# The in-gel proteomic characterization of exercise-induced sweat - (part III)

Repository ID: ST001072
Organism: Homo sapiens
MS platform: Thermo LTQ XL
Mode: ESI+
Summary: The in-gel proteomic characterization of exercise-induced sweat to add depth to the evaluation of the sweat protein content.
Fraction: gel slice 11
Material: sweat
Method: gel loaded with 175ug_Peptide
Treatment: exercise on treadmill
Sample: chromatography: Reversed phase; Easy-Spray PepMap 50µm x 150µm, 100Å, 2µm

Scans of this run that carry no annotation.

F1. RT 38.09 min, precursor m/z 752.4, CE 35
623.4 28
637.9 11
692.4 5
708.3 12
715.8 5
716.4 11
717.5 6
733.4 16
734.4 100
735.4 21

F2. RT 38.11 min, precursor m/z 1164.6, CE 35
623.5 26
865.5 100
980.5 9
1049.7 5
1100.3 7
1120.6 18
1129.6 8
1145.4 5
1146.5 42
1147.5 6

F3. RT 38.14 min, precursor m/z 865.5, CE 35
402.3 27
623.5 100
690.5 13
751.0 16
820.7 13
821.6 20
845.1 12
846.7 84
847.6 81
848.4 38

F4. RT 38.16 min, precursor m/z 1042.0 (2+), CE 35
878.4 46
896.4 28
905.1 41
962.0 37
988.9 65
991.5 46
997.5 100
1023.3 53
1024.2 59
1120.5 35

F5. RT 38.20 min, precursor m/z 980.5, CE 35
623.3 35
858.1 5
865.5 100
915.5 8
923.3 6
935.8 4
936.6 12
961.8 20
962.7 28
963.6 35

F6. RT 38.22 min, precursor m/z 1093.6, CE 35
623.5 14
821.6 4
865.6 100
978.9 3
1028.6 6
1049.6 4
1057.0 4
1074.7 12
1075.6 17
1076.5 8

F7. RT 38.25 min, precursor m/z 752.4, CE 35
623.4 34
637.9 12
657.9 8
708.3 12
716.0 15
716.8 8
732.2 8
733.8 34
734.5 100
735.5 9

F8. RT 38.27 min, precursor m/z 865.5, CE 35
402.3 28
623.4 74
743.0 23
750.9 28
820.8 19
821.7 23
829.4 22
846.9 100
847.7 77
848.6 26

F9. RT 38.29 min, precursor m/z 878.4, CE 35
763.9 33
765.4 39
833.5 20
842.1 22
843.4 15
850.4 47
858.0 22
859.6 55
860.5 100
861.4 79

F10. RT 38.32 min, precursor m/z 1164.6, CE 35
622.9 9
623.6 14
821.6 7
865.7 100
1100.2 10
1128.1 6
1129.6 13
1145.6 13
1146.6 38
1147.6 19

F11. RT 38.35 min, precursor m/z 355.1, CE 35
267.0 100
285.0 11
291.1 4
311.0 5
326.3 4
327.1 5
336.9 49
338.0 6
339.2 6
354.8 6

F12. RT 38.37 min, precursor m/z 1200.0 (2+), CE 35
721.5 54
1039.6 68
1040.7 32
1126.7 76
1143.1 36
1181.9 47
1182.6 89
1330.6 41
1531.7 50
1588.8 100
